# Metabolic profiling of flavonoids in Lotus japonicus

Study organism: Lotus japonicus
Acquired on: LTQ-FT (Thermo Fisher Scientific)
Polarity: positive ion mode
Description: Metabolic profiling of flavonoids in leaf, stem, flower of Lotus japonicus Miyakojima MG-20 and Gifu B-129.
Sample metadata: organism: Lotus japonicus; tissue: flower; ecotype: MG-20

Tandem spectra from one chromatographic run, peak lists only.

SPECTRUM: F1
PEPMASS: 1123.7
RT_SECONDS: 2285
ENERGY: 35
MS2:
863.5 (21), 994.6 (67), 995.6 (41)
1037.7 (33), 1038.7 (28), 1065.7 (999)
1066.6 (600), 1067.6 (212), 1095.7 (34)
1096.8 (24), 1105.7 (254), 1106.7 (143)
1107.7 (58)

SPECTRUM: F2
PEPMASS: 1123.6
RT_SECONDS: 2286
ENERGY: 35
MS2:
863.4 (22), 994.6 (79), 995.5 (42)
1037.6 (24), 1038.7 (26), 1061.7 (23)
1065.6 (999), 1066.6 (580), 1067.6 (201)
1095.6 (31), 1105.7 (217), 1106.7 (168)
1107.7 (70)

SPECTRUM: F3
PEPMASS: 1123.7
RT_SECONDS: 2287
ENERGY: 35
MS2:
863.5 (29), 994.6 (78), 995.5 (41)
996.6 (22), 1037.7 (36), 1038.6 (23)
1065.7 (999), 1066.6 (599), 1067.7 (193)
1095.7 (38), 1105.7 (251), 1106.7 (150)
1107.7 (56)

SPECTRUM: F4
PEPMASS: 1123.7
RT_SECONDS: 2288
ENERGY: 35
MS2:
994.6 (70), 995.6 (36), 1037.7 (32)
1038.6 (20), 1065.6 (999), 1066.6 (587)
1067.7 (167), 1095.7 (37), 1105.6 (206)
1106.6 (147), 1107.7 (51)

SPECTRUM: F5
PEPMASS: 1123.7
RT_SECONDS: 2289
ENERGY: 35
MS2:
898.6 (26), 994.5 (80), 995.7 (40)
1037.6 (34), 1038.6 (27), 1065.7 (999)
1066.6 (580), 1067.7 (189), 1095.7 (32)
1096.8 (20), 1105.7 (233), 1106.7 (150)
1107.6 (55)

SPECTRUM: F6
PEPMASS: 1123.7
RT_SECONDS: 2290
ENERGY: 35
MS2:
863.5 (23), 994.6 (78), 995.6 (47)
1037.7 (34), 1038.7 (23), 1065.6 (999)
1066.7 (634), 1067.7 (189), 1095.7 (27)
1096.8 (21), 1105.6 (220), 1106.7 (156)
1107.8 (65)

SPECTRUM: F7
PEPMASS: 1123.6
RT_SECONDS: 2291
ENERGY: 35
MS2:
863.4 (22), 898.6 (21), 994.6 (67)
995.5 (48), 1037.6 (37), 1038.6 (35)
1065.6 (999), 1066.6 (589), 1067.6 (178)
1095.6 (36), 1105.6 (214), 1106.6 (158)
1107.8 (49)

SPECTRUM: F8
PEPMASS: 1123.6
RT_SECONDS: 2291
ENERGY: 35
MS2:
863.6 (28), 994.6 (73), 995.6 (49)
1037.7 (35), 1065.6 (999), 1066.6 (656)
1067.7 (195), 1095.6 (38), 1105.6 (225)
1106.7 (158), 1107.7 (58)

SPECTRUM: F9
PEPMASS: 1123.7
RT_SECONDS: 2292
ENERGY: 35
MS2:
863.4 (22), 898.5 (25), 994.6 (74)
995.6 (37), 1037.7 (33), 1038.7 (22)
1065.6 (999), 1066.7 (634), 1067.6 (170)
1095.7 (33), 1105.7 (241), 1106.7 (169)
1107.6 (58)

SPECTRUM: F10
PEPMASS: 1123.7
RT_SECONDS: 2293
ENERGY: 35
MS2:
863.5 (24), 994.6 (66), 995.7 (47)
1037.7 (43), 1038.7 (23), 1065.6 (999)
1066.6 (619), 1067.6 (194), 1095.6 (34)
1096.6 (23), 1105.7 (239), 1106.7 (142)
1107.8 (42)

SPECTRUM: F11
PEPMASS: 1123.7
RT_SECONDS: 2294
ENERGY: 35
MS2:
863.6 (27), 994.6 (74), 995.6 (41)
1037.7 (33), 1038.7 (30), 1065.6 (999)
1066.6 (638), 1067.6 (192), 1095.6 (32)
1105.6 (240), 1106.7 (174), 1107.8 (56)

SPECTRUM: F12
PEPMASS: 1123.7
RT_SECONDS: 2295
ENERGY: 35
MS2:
863.6 (27), 898.5 (20), 994.6 (80)
995.6 (46), 1037.6 (32), 1038.6 (32)
1065.6 (999), 1066.6 (642), 1067.6 (207)
1095.6 (42), 1096.6 (24), 1105.7 (245)
1106.6 (148), 1107.6 (61)

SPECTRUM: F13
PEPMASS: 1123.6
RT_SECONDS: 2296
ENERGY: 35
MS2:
863.5 (23), 864.5 (21), 994.6 (69)
995.6 (36), 1037.6 (29), 1038.6 (23)
1065.6 (999), 1066.6 (592), 1067.8 (180)
1095.6 (35), 1096.6 (24), 1105.6 (231)
1106.7 (139), 1107.7 (51)

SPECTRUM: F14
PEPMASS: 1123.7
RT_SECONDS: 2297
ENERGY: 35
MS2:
863.5 (26), 994.6 (80), 995.7 (47)
1037.7 (35), 1038.6 (25), 1065.6 (999)
1066.6 (619), 1067.7 (205), 1095.6 (32)
1096.6 (24), 1105.7 (238), 1106.6 (150)
1107.6 (47)

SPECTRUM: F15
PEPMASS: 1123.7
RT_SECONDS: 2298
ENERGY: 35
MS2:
863.4 (33), 898.7 (23), 994.6 (74)
995.6 (54), 1037.7 (34), 1038.7 (30)
1065.6 (999), 1066.6 (661), 1067.7 (158)
1095.6 (40), 1096.7 (24), 1105.7 (223)
1106.7 (147), 1107.8 (49)

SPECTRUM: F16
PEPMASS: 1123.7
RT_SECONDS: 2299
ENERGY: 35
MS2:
863.4 (24), 898.7 (24), 994.6 (77)
995.6 (34), 1037.6 (25), 1038.7 (28)
1065.6 (999), 1066.6 (568), 1067.7 (174)
1095.6 (39), 1096.7 (23), 1105.6 (222)
1106.7 (147), 1107.6 (54)

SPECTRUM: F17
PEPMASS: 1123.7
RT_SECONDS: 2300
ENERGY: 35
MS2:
994.6 (70), 995.5 (46), 1037.6 (37)
1038.6 (27), 1065.6 (999), 1066.6 (587)
1067.7 (194), 1095.7 (38), 1096.7 (28)
1105.6 (247), 1106.6 (156), 1107.6 (53)

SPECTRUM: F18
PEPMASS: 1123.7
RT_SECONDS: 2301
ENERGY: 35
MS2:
863.5 (30), 898.6 (23), 994.5 (73)
995.5 (47), 1037.6 (25), 1038.6 (31)
1065.6 (999), 1066.6 (562), 1067.7 (185)
1095.7 (39), 1096.6 (27), 1105.6 (234)
1106.7 (136), 1107.7 (62)

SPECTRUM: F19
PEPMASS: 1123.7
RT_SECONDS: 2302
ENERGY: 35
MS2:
863.5 (28), 948.7 (21), 994.6 (65)
995.6 (37), 1037.8 (40), 1038.6 (23)
1065.6 (999), 1066.7 (648), 1067.7 (193)
1095.6 (34), 1096.6 (23), 1105.7 (257)
1106.7 (156), 1107.7 (54)

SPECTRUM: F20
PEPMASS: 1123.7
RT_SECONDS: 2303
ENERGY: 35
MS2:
863.4 (21), 948.6 (23), 994.5 (77)
995.6 (43), 1037.6 (41), 1038.6 (23)
1061.8 (24), 1065.6 (999), 1066.7 (588)
1067.7 (215), 1095.7 (32), 1096.7 (37)
1105.6 (226), 1106.7 (127), 1107.6 (38)

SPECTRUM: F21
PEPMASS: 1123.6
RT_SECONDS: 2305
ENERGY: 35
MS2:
863.5 (25), 994.6 (73), 995.7 (54)
1037.5 (31), 1038.6 (22), 1065.6 (999)
1066.6 (571), 1067.7 (199), 1095.7 (36)
1105.6 (239), 1106.7 (136), 1107.7 (49)

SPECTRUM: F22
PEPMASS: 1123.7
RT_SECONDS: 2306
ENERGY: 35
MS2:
863.5 (21), 994.6 (81), 995.6 (48)
1037.5 (41), 1038.7 (23), 1065.6 (999)
1066.6 (617), 1067.7 (203), 1095.5 (29)
1096.7 (22), 1105.6 (225), 1106.7 (144)
1107.7 (65)

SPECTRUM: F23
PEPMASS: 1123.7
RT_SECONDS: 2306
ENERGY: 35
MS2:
863.4 (27), 994.6 (74), 995.6 (50)
1037.6 (29), 1038.6 (25), 1065.6 (999)
1066.6 (536), 1067.6 (215), 1095.7 (37)
1096.7 (29), 1105.6 (219), 1106.6 (140)
1107.7 (48)

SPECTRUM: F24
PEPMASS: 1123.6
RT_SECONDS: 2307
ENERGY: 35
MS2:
863.5 (28), 994.4 (46), 995.5 (41)
1037.5 (30), 1039.1 (34), 1065.6 (999)
1066.6 (681), 1067.7 (185), 1095.5 (32)
1096.6 (31), 1105.7 (244), 1106.7 (142)
1107.8 (42)

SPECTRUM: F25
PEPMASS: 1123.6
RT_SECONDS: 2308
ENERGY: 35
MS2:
863.6 (32), 881.8 (20), 994.6 (60)
995.6 (41), 1037.6 (34), 1038.6 (24)
1061.6 (23), 1065.6 (999), 1066.7 (596)
1067.7 (220), 1095.6 (46), 1097.6 (22)
1105.7 (225), 1106.7 (146), 1107.8 (49)

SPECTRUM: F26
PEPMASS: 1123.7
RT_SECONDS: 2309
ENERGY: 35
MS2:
863.5 (29), 994.7 (84), 995.6 (44)
1037.6 (33), 1038.6 (23), 1065.6 (999)
1066.6 (596), 1067.6 (192), 1095.6 (33)
1096.8 (23), 1105.6 (213), 1106.7 (153)
1107.8 (54)

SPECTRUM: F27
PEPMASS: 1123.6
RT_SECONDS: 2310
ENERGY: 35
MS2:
863.5 (22), 994.6 (59), 995.7 (38)
1037.8 (26), 1038.6 (28), 1065.7 (999)
1066.7 (616), 1067.7 (173), 1095.7 (39)
1096.7 (26), 1105.7 (243), 1106.7 (143)
1107.7 (46)

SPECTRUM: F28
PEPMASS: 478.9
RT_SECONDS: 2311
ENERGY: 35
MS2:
317.1 (999)

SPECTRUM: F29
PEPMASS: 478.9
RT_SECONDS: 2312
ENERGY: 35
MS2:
317.1 (999)

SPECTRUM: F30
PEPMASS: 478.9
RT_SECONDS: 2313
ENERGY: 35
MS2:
317.1 (999)

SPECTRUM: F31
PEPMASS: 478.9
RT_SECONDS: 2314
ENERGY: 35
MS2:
317.1 (999)

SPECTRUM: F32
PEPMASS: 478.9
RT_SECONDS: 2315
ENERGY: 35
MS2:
317.1 (999)

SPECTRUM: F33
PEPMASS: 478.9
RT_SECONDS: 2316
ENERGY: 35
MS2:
317.1 (999)

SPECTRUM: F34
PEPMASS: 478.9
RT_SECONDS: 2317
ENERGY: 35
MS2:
317.1 (999)

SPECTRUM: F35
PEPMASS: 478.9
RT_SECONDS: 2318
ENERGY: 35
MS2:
317.1 (999)

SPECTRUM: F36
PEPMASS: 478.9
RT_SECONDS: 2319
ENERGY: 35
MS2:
317.1 (999)

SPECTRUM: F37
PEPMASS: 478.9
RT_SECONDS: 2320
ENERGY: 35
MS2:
317.1 (999)

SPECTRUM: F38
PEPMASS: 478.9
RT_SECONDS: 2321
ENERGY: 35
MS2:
317.1 (999)

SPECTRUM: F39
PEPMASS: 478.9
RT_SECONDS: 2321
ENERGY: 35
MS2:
317.1 (999)

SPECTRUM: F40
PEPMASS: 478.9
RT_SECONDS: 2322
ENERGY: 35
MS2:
317.1 (999)

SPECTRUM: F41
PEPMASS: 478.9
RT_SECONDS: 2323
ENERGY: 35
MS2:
317.1 (999)

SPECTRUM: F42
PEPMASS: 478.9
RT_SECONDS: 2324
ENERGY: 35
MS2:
317.1 (999)

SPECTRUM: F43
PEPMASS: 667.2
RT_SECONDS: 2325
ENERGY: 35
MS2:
337.2 (40), 401.2 (37), 452.2 (177)
453.3 (28), 478.1 (116), 479.2 (31)
496.0 (120), 510.1 (820), 511.1 (172)
575.3 (28), 591.2 (35), 599.2 (55)
607.2 (50), 617.2 (74), 618.1 (23)
631.1 (76), 635.2 (999), 636.3 (338)
649.2 (49), 650.2 (26)

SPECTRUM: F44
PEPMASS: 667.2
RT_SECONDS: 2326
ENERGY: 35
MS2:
337.2 (58), 452.3 (142), 453.4 (39)
478.1 (122), 479.2 (34), 496.0 (103)
510.1 (666), 511.2 (179), 575.3 (20)
591.2 (22), 599.2 (46), 607.2 (52)
617.1 (74), 618.3 (22), 631.2 (77)
635.2 (999), 636.3 (326), 649.1 (42)

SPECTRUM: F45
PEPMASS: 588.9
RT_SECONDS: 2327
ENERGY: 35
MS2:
229.0 (28), 251.2 (23), 291.2 (32)
311.1 (306), 323.2 (327), 325.3 (41)
335.2 (83), 341.2 (28), 347.3 (44)
353.2 (31), 365.2 (59), 377.2 (48)
401.1 (67), 417.2 (32), 419.1 (65)
435.2 (30), 505.1 (118), 523.2 (274)
541.1 (249), 559.1 (999)

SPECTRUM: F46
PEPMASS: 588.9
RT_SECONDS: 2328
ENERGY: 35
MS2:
229.2 (38), 251.2 (28), 291.2 (38)
311.2 (247), 323.2 (333), 325.0 (52)
335.1 (80), 341.1 (26), 347.2 (55)
353.1 (27), 365.0 (45), 377.2 (46)
401.2 (89), 417.1 (31), 419.1 (56)
435.2 (29), 505.1 (90), 523.2 (222)
541.1 (241), 559.1 (999), 571.2 (21)

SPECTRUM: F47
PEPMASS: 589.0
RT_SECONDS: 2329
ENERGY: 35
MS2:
229.1 (36), 251.0 (20), 279.2 (28)
291.1 (34), 311.2 (317), 323.2 (330)
325.3 (58), 335.2 (75), 341.1 (34)
347.2 (66), 353.2 (28), 365.2 (54)
377.2 (59), 401.2 (86), 417.1 (31)
419.1 (57), 435.2 (26), 505.2 (99)
523.2 (241), 541.1 (272), 559.1 (999)
560.2 (38)

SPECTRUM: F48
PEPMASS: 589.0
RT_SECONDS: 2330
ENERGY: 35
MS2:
229.1 (32), 279.1 (20), 291.3 (31)
311.2 (305), 323.2 (350), 325.3 (42)
335.2 (79), 341.1 (33), 347.3 (54)
353.2 (32), 365.1 (38), 377.2 (48)
401.3 (108), 417.1 (41), 419.3 (44)
435.3 (32), 505.2 (104), 523.1 (251)
541.1 (250), 559.1 (999)

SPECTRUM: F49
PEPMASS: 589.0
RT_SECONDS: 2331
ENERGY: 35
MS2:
175.1 (22), 229.1 (26), 279.2 (25)
291.2 (38), 311.2 (289), 323.1 (308)
325.2 (29), 335.2 (84), 341.2 (32)
347.1 (65), 353.2 (37), 365.2 (36)
377.1 (37), 401.3 (78), 417.2 (31)
419.2 (47), 435.0 (30), 505.3 (70)
523.1 (248), 541.1 (254), 559.1 (999)
571.2 (23)

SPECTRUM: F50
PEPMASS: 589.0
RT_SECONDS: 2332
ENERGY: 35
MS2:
229.1 (31), 279.3 (26), 291.2 (31)
311.2 (292), 323.1 (290), 325.2 (32)
335.2 (77), 347.3 (43), 353.2 (25)
365.2 (60), 377.2 (59), 401.2 (101)
417.2 (36), 419.2 (49), 435.1 (32)
437.2 (20), 487.2 (21), 505.2 (120)
523.1 (234), 541.1 (242), 559.1 (999)
560.0 (37)

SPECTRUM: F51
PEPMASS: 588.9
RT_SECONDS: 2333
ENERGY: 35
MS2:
229.2 (33), 279.3 (25), 291.2 (31)
311.1 (337), 315.2 (25), 323.1 (345)
325.2 (41), 335.3 (100), 341.1 (42)
347.2 (58), 353.2 (32), 365.2 (53)
377.2 (62), 401.1 (99), 417.1 (43)
419.1 (45), 435.1 (38), 437.1 (24)
505.2 (99), 523.2 (247), 541.1 (277)
559.1 (999)

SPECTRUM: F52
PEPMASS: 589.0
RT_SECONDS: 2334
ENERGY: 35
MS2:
229.1 (30), 241.2 (26), 251.3 (24)
291.2 (28), 311.2 (320), 323.1 (344)
325.1 (41), 333.2 (23), 335.1 (80)
341.0 (42), 347.3 (47), 353.2 (32)
365.1 (37), 377.2 (30), 401.2 (86)
417.1 (29), 419.1 (50), 435.0 (29)
505.2 (83), 523.1 (236), 541.1 (242)
559.1 (999)

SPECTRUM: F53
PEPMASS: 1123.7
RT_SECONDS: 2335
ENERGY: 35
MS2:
994.6 (63), 995.6 (33), 1037.6 (30)
1038.6 (30), 1065.6 (999), 1066.7 (619)
1067.6 (205), 1095.7 (35), 1105.6 (216)
1106.7 (148), 1107.7 (46)

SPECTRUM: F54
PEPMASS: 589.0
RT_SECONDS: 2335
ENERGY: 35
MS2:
229.2 (32), 279.2 (33), 291.2 (33)
311.2 (310), 321.3 (22), 323.1 (345)
325.3 (33), 335.2 (70), 347.1 (61)
353.2 (37), 365.2 (58), 377.2 (55)
401.2 (70), 417.1 (30), 419.1 (71)
435.1 (38), 505.0 (82), 523.1 (234)
541.1 (240), 559.1 (999), 560.1 (37)

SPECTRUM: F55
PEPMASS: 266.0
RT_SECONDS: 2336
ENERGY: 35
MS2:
249.0 (999)

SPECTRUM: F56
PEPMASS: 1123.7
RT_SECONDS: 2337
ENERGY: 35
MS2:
863.7 (29), 994.6 (74), 995.6 (42)
1037.6 (33), 1038.6 (23), 1065.7 (999)
1066.6 (552), 1067.7 (187), 1095.6 (30)
1105.7 (243), 1106.7 (170), 1107.7 (39)

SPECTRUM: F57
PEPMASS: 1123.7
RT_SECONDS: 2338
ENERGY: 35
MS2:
863.5 (23), 994.6 (77), 995.6 (50)
1037.6 (44), 1038.6 (28), 1065.6 (999)
1066.6 (645), 1067.6 (189), 1095.7 (34)
1105.7 (236), 1106.7 (160), 1107.8 (46)

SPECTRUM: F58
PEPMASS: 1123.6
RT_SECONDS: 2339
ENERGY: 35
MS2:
994.6 (70), 995.6 (46), 1037.7 (40)
1038.6 (32), 1065.6 (999), 1066.7 (614)
1067.7 (164), 1095.6 (31), 1096.7 (26)
1105.6 (219), 1106.7 (145), 1107.7 (45)

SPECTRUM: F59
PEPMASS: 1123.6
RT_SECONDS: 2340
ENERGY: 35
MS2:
994.6 (80), 995.5 (42), 1037.7 (35)
1065.7 (999), 1066.7 (639), 1067.7 (163)
1095.6 (34), 1096.7 (25), 1105.7 (243)
1106.7 (139), 1107.7 (45)

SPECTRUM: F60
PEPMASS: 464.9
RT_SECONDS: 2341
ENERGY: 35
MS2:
303.1 (95), 333.1 (999), 334.1 (27)
